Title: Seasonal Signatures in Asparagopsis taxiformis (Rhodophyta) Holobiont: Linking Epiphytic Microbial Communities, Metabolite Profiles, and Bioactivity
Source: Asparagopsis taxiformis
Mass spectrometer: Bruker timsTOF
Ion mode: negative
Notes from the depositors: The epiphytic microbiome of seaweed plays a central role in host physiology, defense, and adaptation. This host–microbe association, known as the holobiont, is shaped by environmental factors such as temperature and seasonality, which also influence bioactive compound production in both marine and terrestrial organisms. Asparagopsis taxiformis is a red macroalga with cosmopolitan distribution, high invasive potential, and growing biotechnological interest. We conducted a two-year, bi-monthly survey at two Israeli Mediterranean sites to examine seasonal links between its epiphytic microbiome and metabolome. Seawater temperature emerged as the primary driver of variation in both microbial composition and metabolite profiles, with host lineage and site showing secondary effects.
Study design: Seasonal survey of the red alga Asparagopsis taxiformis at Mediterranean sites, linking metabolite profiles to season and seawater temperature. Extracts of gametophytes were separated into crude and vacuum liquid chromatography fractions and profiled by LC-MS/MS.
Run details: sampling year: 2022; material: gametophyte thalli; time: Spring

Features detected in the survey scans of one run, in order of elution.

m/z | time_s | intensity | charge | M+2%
658.7070 | 345 | 3.3e3 | - | -
324.9721 | 345 | 3.1e3 | - | -
678.4927 | 345 | 2.9e3 | - | -
674.4969 | 345 | 2.9e3 | - | -
245.0456 | 345 | 2.8e3 | - | -
578.6997 | 345 | 2.6e3 | - | -
326.9701 | 345 | 2.6e3 | - | -
223.0976 | 345 | 2.1e3 | - | -
586.5990 | 345 | 1.8e3 | - | -
748.9325 | 345 | 1.6e3 | - | -
540.7999 | 347 | 6.8e3 | - | -
534.8060 | 347 | 6.3e3 | - | -
580.6989 | 347 | 6.2e3 | 1 | 63
535.8071 | 347 | 5.7e3 | - | -
460.6548 | 347 | 5.3e3 | - | -
383.8387 | 347 | 5.0e3 | - | -
528.6782 | 347 | 4.9e3 | - | -
458.6563 | 347 | 4.3e3 | - | -
526.6804 | 347 | 4.2e3 | - | -
676.6311 | 347 | 3.8e3 | - | -
640.5783 | 347 | 3.7e3 | - | -
636.5833 | 347 | 3.5e3 | - | -
678.6288 | 347 | 3.4e3 | - | -
512.6677 | 347 | 3.3e3 | - | -
672.6000 | 347 | 3.2e3 | - | -
530.6766 | 347 | 3.1e3 | - | -
510.6681 | 347 | 2.8e3 | - | -
674.5985 | 347 | 2.6e3 | - | -
484.7362 | 347 | 2.2e3 | - | -
674.6336 | 347 | 2.1e3 | - | -
680.6272 | 347 | 1.9e3 | - | -
594.7279 | 347 | 1.6e3 | - | -
541.1272 | 349 | 3.9e3 | - | -
676.4945 | 349 | 3.7e3 | - | -
388.7484 | 349 | 3.1e3 | - | -
932.3370 | 349 | 3.1e3 | - | -
550.5876 | 349 | 2.9e3 | - | -
594.6074 | 349 | 2.5e3 | - | -
934.3362 | 349 | 2.1e3 | - | -
312.8231 | 349 | 2.0e3 | - | -
579.7016 | 349 | 1.9e3 | - | -
262.9017 | 349 | 1.6e3 | - | -
570.7274 | 351 | 6.7e3 | - | -
149.0972 | 351 | 5.9e3 | - | -
468.6598 | 351 | 5.3e3 | - | -
448.8253 | 351 | 4.9e3 | - | -
464.8028 | 351 | 4.4e3 | - | -
539.1287 | 351 | 3.8e3 | - | -
422.6743 | 351 | 3.3e3 | - | -
596.5797 | 351 | 3.1e3 | - | -
590.5852 | 351 | 3.0e3 | - | -
587.1147 | 351 | 2.9e3 | - | -
244.8280 | 351 | 2.4e3 | - | -
666.4949 | 351 | 2.1e3 | - | -
211.0977 | 351 | 1.7e3 | - | -
592.6743 | 351 | 1.6e3 | - | -
528.8011 | 351 | 1.5e3 | - | -
621.0216 | 351 | 1.4e3 | - | -
524.8055 | 351 | 1.4e3 | - | -
242.8303 | 351 | 1.3e3 | - | -
228.9320 | 353 | 5.4e3 | - | -
183.1028 | 353 | 5.2e3 | - | -
170.8450 | 353 | 4.2e3 | - | -
195.1025 | 353 | 3.4e3 | - | -
572.6839 | 353 | 3.1e3 | - | -
573.6860 | 353 | 3.0e3 | - | -
209.1181 | 353 | 2.7e3 | - | -
470.6560 | 353 | 2.5e3 | - | -
526.8033 | 353 | 2.3e3 | - | -
598.5869 | 353 | 2.2e3 | - | -
479.7442 | 353 | 2.0e3 | - | -
572.7423 | 353 | 1.9e3 | - | -
646.7234 | 353 | 1.9e3 | - | -
603.1099 | 353 | 1.8e3 | - | -
290.8163 | 353 | 1.2e3 | - | -
519.1422 | 355 | 2.4e3 | - | -
600.5844 | 355 | 1.7e3 | - | -
702.5259 | 355 | 9.8e2 | - | -
544.6545 | 356 | 6.8e3 | - | -
605.6416 | 356 | 6.0e3 | - | -
546.6524 | 356 | 4.5e3 | - | -
556.6721 | 356 | 4.5e3 | 1 | -
542.6569 | 356 | 4.4e3 | 1 | -
560.6676 | 356 | 3.6e3 | - | -
603.6433 | 356 | 2.1e3 | - | -
190.0997 | 356 | 2.0e3 | - | -
400.8683 | 356 | 2.0e3 | - | -
638.6540 | 356 | 1.6e3 | - | -
646.6027 | 356 | 1.4e3 | - | -
279.9148 | 356 | 1.1e3 | - | -
558.6695 | 357 | 5.6e3 | - | -
514.6466 | 357 | 3.7e3 | - | -
290.9525 | 357 | 3.7e3 | - | -
516.6452 | 357 | 3.3e3 | - | -
334.8964 | 357 | 3.0e3 | - | -
701.0907 | 357 | 2.7e3 | - | -
650.5988 | 357 | 2.4e3 | - | -
303.8443 | 357 | 2.0e3 | - | -
481.7418 | 357 | 2.0e3 | - | -
554.6749 | 357 | 1.7e3 | - | -
328.8799 | 357 | 1.5e3 | - | -
206.8315 | 357 | 1.0e3 | - | -
496.8118 | 358 | 4.2e3 | - | -
463.2334 | 358 | 2.2e3 | - | -
600.6145 | 358 | 2.2e3 | - | -
652.5970 | 358 | 2.1e3 | - | -
580.7281 | 358 | 2.0e3 | - | -
584.7239 | 358 | 1.9e3 | - | -
252.7516 | 358 | 1.8e3 | - | -
528.8163 | 358 | 1.8e3 | - | -
680.6055 | 358 | 1.3e3 | - | -
656.5040 | 359 | 3.7e3 | - | -
664.4966 | 359 | 3.6e3 | - | -
492.8158 | 359 | 3.5e3 | - | -
657.5052 | 359 | 2.7e3 | - | -
140.9783 | 359 | 2.4e3 | - | -
602.6135 | 359 | 2.3e3 | - | -
250.7537 | 359 | 2.0e3 | - | -
122.9676 | 361 | 4.1e3 | - | -
166.0514 | 361 | 2.4e3 | - | -
241.1084 | 361 | 1.5e3 | - | -
684.9528 | 362 | 4.7e3 | 1 | 86
605.0270 | 362 | 2.7e3 | - | -
674.7175 | 362 | 2.0e3 | - | -
206.9500 | 363 | 4.4e3 | - | -
592.7279 | 363 | 3.4e3 | - | -
255.1601 | 363 | 3.2e3 | - | -
720.6403 | 363 | 3.2e3 | - | -
294.9040 | 363 | 3.1e3 | - | -
550.7361 | 363 | 2.8e3 | - | -
452.8387 | 363 | 2.4e3 | - | -
446.8445 | 363 | 2.3e3 | - | -
588.7171 | 363 | 1.3e3 | - | -
307.1915 | 363 | 1.2e3 | - | -
594.7266 | 364 | 4.1e3 | - | -
722.6383 | 364 | 3.8e3 | - | -
514.8012 | 364 | 3.2e3 | - | -
596.7246 | 364 | 3.2e3 | - | -
512.8025 | 364 | 3.1e3 | - | -
724.6367 | 364 | 2.6e3 | - | -
548.7380 | 364 | 2.3e3 | - | -
552.7350 | 364 | 2.2e3 | - | -
660.6569 | 364 | 1.9e3 | - | -
658.6605 | 364 | 1.4e3 | - | -
590.7236 | 364 | 1.4e3 | - | -
672.7207 | 364 | 1.3e3 | - | -
227.1289 | 366 | 6.5e3 | - | -
366.8649 | 366 | 3.4e3 | - | -
510.6690 | 366 | 2.5e3 | - | -
512.6675 | 366 | 2.2e3 | - | -
876.8467 | 366 | 1.9e3 | - | -
162.9602 | 366 | 1.5e3 | - | -
596.6729 | 367 | 4.9e3 | - | -
594.6742 | 367 | 4.7e3 | - | -
644.4875 | 367 | 4.4e3 | - | -
650.4824 | 367 | 3.7e3 | - | -
812.5144 | 367 | 3.2e3 | - | -
618.6623 | 367 | 2.5e3 | - | -
100.9867 | 367 | 2.2e3 | - | -
810.5162 | 367 | 2.1e3 | - | -
598.6713 | 367 | 2.1e3 | - | -
253.1448 | 367 | 1.8e3 | - | -
368.8632 | 367 | 1.8e3 | - | -
241.2176 | 367 | 1.7e3 | - | -
816.5114 | 367 | 1.6e3 | - | -
418.6613 | 369 | 6.8e3 | - | -
438.9050 | 369 | 6.5e3 | - | -
434.9081 | 369 | 5.7e3 | - | -
754.9211 | 369 | 4.5e3 | - | -
211.1707 | 369 | 3.8e3 | - | -
209.1547 | 369 | 3.6e3 | - | -
194.0824 | 369 | 3.2e3 | - | -
275.0568 | 369 | 3.0e3 | - | -
328.9856 | 369 | 2.4e3 | - | -
592.6765 | 369 | 2.3e3 | - | -
832.8638 | 369 | 2.1e3 | - | -
674.6393 | 369 | 1.8e3 | - | -
356.9802 | 369 | 1.8e3 | - | -
378.8829 | 369 | 1.6e3 | - | -
235.0614 | 369 | 1.6e3 | - | -
103.0038 | 369 | 1.4e3 | - | -
494.8310 | 370 | 5.6e3 | - | -
498.8273 | 370 | 5.1e3 | - | -
860.8512 | 370 | 4.7e3 | - | -
518.8308 | 370 | 4.6e3 | - | -
516.8330 | 370 | 3.9e3 | - | -
572.5035 | 370 | 3.6e3 | - | -
780.5758 | 370 | 3.2e3 | - | -
416.6637 | 370 | 2.8e3 | - | -
782.5735 | 370 | 2.0e3 | - | -
316.8313 | 371 | 3.0e3 | - | -
422.6573 | 371 | 2.6e3 | - | -
364.8855 | 371 | 2.5e3 | - | -
259.1919 | 371 | 2.3e3 | - | -
576.7714 | 371 | 1.8e3 | - | -
660.6687 | 371 | 1.6e3 | - | -
512.6839 | 371 | 1.5e3 | - | -
237.0773 | 371 | 1.4e3 | - | -
411.1789 | 373 | 5.5e3 | - | -
206.1552 | 373 | 5.4e3 | - | -
505.1821 | 373 | 4.8e3 | - | -
443.2077 | 373 | 4.3e3 | - | -
464.6670 | 373 | 4.1e3 | - | -
575.1948 | 373 | 3.9e3 | - | -
456.6753 | 373 | 3.7e3 | - | -
545.1747 | 373 | 3.6e3 | - | -
541.1449 | 373 | 2.7e3 | - | -
543.2210 | 373 | 2.7e3 | - | -
451.1713 | 373 | 2.5e3 | - | -
600.6916 | 373 | 2.2e3 | - | -
429.1890 | 373 | 2.0e3 | - | -
768.4214 | 373 | 2.0e3 | - | -
718.5070 | 373 | 2.0e3 | - | -
563.1268 | 373 | 1.8e3 | - | -
536.7027 | 373 | 1.7e3 | - | -
493.1824 | 373 | 1.4e3 | - | -
523.1930 | 373 | 1.3e3 | - | -
592.5939 | 374 | 6.3e3 | - | -
590.6973 | 374 | 5.4e3 | - | -
498.7229 | 374 | 4.8e3 | - | -
502.7184 | 374 | 4.6e3 | - | -
588.6991 | 374 | 4.0e3 | - | -
588.5967 | 374 | 3.9e3 | - | -
594.5920 | 374 | 3.3e3 | - | -
592.6945 | 374 | 3.0e3 | - | -
543.1432 | 374 | 2.7e3 | - | -
582.6454 | 374 | 2.5e3 | - | -
265.1811 | 374 | 2.4e3 | - | -
580.6467 | 374 | 2.4e3 | - | -
720.5044 | 374 | 1.6e3 | - | -
578.6488 | 374 | 1.5e3 | - | -
611.1467 | 374 | 1.4e3 | - | -
412.6852 | 374 | 1.4e3 | - | -
590.5948 | 375 | 6.8e3 | - | -
153.1286 | 375 | 6.3e3 | - | -
197.1184 | 375 | 4.5e3 | - | -
668.5201 | 375 | 1.8e3 | - | -
564.7158 | 377 | 6.5e3 | - | -
642.6447 | 377 | 6.3e3 | - | -
648.6382 | 377 | 6.0e3 | - | -
373.2020 | 377 | 5.9e3 | - | -
428.9344 | 377 | 5.6e3 | - | -
670.6432 | 377 | 5.5e3 | - | -
694.6045 | 377 | 4.8e3 | 1 | -
432.9305 | 377 | 4.8e3 | - | -
292.1922 | 377 | 4.7e3 | - | -
562.7177 | 377 | 4.3e3 | - | -
566.7138 | 377 | 4.3e3 | - | -
352.2133 | 377 | 3.3e3 | - | -
399.1206 | 377 | 2.9e3 | - | -
704.5580 | 377 | 2.2e3 | - | -
624.7557 | 377 | 2.0e3 | - | -
640.6524 | 377 | 1.8e3 | - | -
544.7298 | 379 | 6.8e3 | - | -
540.7336 | 379 | 6.6e3 | - | -
462.8054 | 379 | 5.3e3 | - | -
460.8073 | 379 | 5.1e3 | - | -
700.5981 | 379 | 5.1e3 | - | -
668.6455 | 379 | 3.7e3 | - | -
269.2128 | 379 | 3.3e3 | - | -
378.9009 | 379 | 3.2e3 | - | -
622.7561 | 379 | 2.2e3 | - | -
538.7359 | 379 | 2.1e3 | - | -
342.7486 | 379 | 2.1e3 | - | -
746.5859 | 379 | 1.9e3 | - | -
546.7277 | 379 | 1.9e3 | - | -
656.7436 | 379 | 1.9e3 | - | -
620.7584 | 379 | 1.8e3 | - | -
162.9603 | 379 | 1.7e3 | - | -
702.5960 | 379 | 1.4e3 | - | -
596.6042 | 379 | 1.3e3 | - | -
420.6591 | 380 | 6.5e3 | - | -
755.5231 | 380 | 4.4e3 | - | -
239.0600 | 380 | 3.8e3 | - | -
638.5802 | 380 | 3.4e3 | - | -
730.5726 | 380 | 3.3e3 | - | -
636.5824 | 380 | 3.1e3 | - | -
578.7084 | 380 | 3.0e3 | - | -
744.5880 | 380 | 2.8e3 | - | -
380.8991 | 380 | 2.7e3 | - | -
458.8268 | 380 | 2.6e3 | - | -
576.7131 | 380 | 2.5e3 | - | -
338.7527 | 380 | 2.4e3 | - | -
382.8954 | 380 | 2.4e3 | - | -
742.5901 | 380 | 2.1e3 | - | -
464.8200 | 380 | 1.9e3 | - | -
129.0560 | 380 | 1.9e3 | - | -
382.8791 | 380 | 1.9e3 | - | -
674.6475 | 380 | 1.9e3 | - | -
204.9135 | 380 | 1.7e3 | - | -
654.7432 | 380 | 1.5e3 | - | -
376.9035 | 380 | 1.5e3 | - | -
587.1155 | 381 | 6.8e3 | 1 | -
667.0424 | 381 | 2.7e3 | - | -
766.5069 | 381 | 2.6e3 | - | -
669.0397 | 381 | 2.6e3 | - | -
754.5220 | 381 | 2.6e3 | - | -
481.2445 | 381 | 2.6e3 | - | -
312.9147 | 381 | 2.3e3 | - | -
503.2285 | 381 | 2.1e3 | - | -
647.1365 | 381 | 2.1e3 | - | -
634.5845 | 381 | 1.7e3 | - | -
580.5741 | 381 | 1.6e3 | - | -
693.6095 | 381 | 1.5e3 | - | -
610.7386 | 381 | 1.5e3 | - | -
676.6509 | 381 | 1.3e3 | - | -
677.5948 | 381 | 1.2e3 | - | -
628.7307 | 382 | 6.6e3 | 1 | -
315.2547 | 382 | 4.4e3 | - | -
750.4290 | 382 | 3.0e3 | - | -
756.4238 | 382 | 2.7e3 | - | -
660.7318 | 382 | 1.8e3 | - | -
715.0275 | 382 | 1.7e3 | - | -
722.5014 | 382 | 1.3e3 | - | -
752.4269 | 384 | 4.3e3 | - | -
340.7506 | 384 | 4.1e3 | - | -
620.7094 | 384 | 2.6e3 | - | -
613.7193 | 384 | 2.5e3 | - | -
607.0432 | 384 | 2.4e3 | - | -
626.7325 | 384 | 2.2e3 | - | -
208.8293 | 384 | 1.2e3 | - | -
754.4251 | 385 | 4.9e3 | - | -
666.5086 | 385 | 3.2e3 | - | -
225.1497 | 385 | 3.1e3 | - | -
668.5085 | 385 | 2.9e3 | - | -
612.7191 | 385 | 2.6e3 | - | -
396.9114 | 385 | 2.2e3 | - | -
638.6695 | 385 | 1.8e3 | - | -
400.8667 | 385 | 1.7e3 | - | -
162.9017 | 385 | 1.7e3 | - | -
684.5850 | 385 | 1.7e3 | - | -
636.6735 | 385 | 1.5e3 | - | -
632.5882 | 385 | 1.4e3 | - | -
494.6733 | 385 | 1.3e3 | - | -
682.9367 | 386 | 2.6e3 | - | -
212.0753 | 386 | 2.3e3 | - | -
686.9664 | 386 | 2.0e3 | - | -
500.9068 | 386 | 1.9e3 | - | -
354.9012 | 386 | 1.8e3 | - | -
164.8995 | 386 | 1.6e3 | - | -
366.8842 | 386 | 1.6e3 | - | -
414.7471 | 386 | 1.5e3 | - | -
594.7277 | 386 | 1.4e3 | - | -
558.7454 | 386 | 1.4e3 | - | -
668.9580 | 387 | 7.0e3 | 1 | 97
448.8080 | 387 | 6.4e3 | - | -
542.6951 | 387 | 5.5e3 | - | -
611.0142 | 387 | 5.1e3 | - | -
672.6405 | 387 | 4.9e3 | - | -
624.6198 | 387 | 4.9e3 | - | -
211.1707 | 387 | 4.3e3 | - | -
674.6358 | 387 | 4.1e3 | - | -
670.5205 | 387 | 4.1e3 | - | -
524.6840 | 387 | 4.0e3 | - | -
540.6965 | 387 | 3.8e3 | - | -
292.8142 | 387 | 3.6e3 | - | -
688.9606 | 387 | 3.5e3 | - | -
544.6931 | 387 | 3.4e3 | - | -
460.7703 | 387 | 3.4e3 | - | -
522.6857 | 387 | 3.3e3 | - | -
592.7122 | 387 | 3.0e3 | - | -
522.8078 | 387 | 2.9e3 | - | -
516.6962 | 387 | 2.7e3 | - | -
462.7687 | 387 | 2.7e3 | - | -
668.6087 | 387 | 2.6e3 | - | -
620.6242 | 387 | 2.5e3 | - | -
602.7168 | 387 | 2.5e3 | - | -
684.9369 | 387 | 2.4e3 | - | -
586.7038 | 387 | 2.3e3 | - | -
672.6069 | 387 | 2.2e3 | - | -
255.1604 | 387 | 2.1e3 | - | -
514.6992 | 387 | 1.6e3 | - | -
556.7476 | 387 | 1.6e3 | - | -
524.8072 | 387 | 1.4e3 | - | -
442.8135 | 389 | 5.4e3 | - | -
622.6199 | 389 | 5.2e3 | - | -
610.6589 | 389 | 4.3e3 | - | -
678.5124 | 389 | 3.8e3 | - | -
670.6067 | 389 | 3.3e3 | - | -
352.8858 | 389 | 3.1e3 | - | -
364.8853 | 389 | 2.9e3 | - | -
340.8313 | 389 | 2.7e3 | - | -
520.8088 | 389 | 2.6e3 | - | -
704.6482 | 389 | 2.4e3 | - | -
702.6521 | 389 | 2.3e3 | - | -
584.7049 | 389 | 2.2e3 | - | -
590.7119 | 389 | 2.2e3 | - | -
362.8878 | 389 | 1.8e3 | - | -
570.7268 | 389 | 1.7e3 | - | -
604.7157 | 389 | 1.7e3 | - | -
594.7154 | 389 | 1.3e3 | - | -
579.6542 | 390 | 5.2e3 | - | -
581.6520 | 390 | 3.7e3 | - | -
848.3292 | 390 | 3.3e3 | - | -
290.8164 | 390 | 3.2e3 | - | -
577.6565 | 390 | 3.0e3 | - | -
850.3262 | 390 | 2.4e3 | - | -
654.7263 | 390 | 2.1e3 | - | -
572.7273 | 390 | 2.1e3 | - | -
846.3309 | 390 | 2.1e3 | - | -
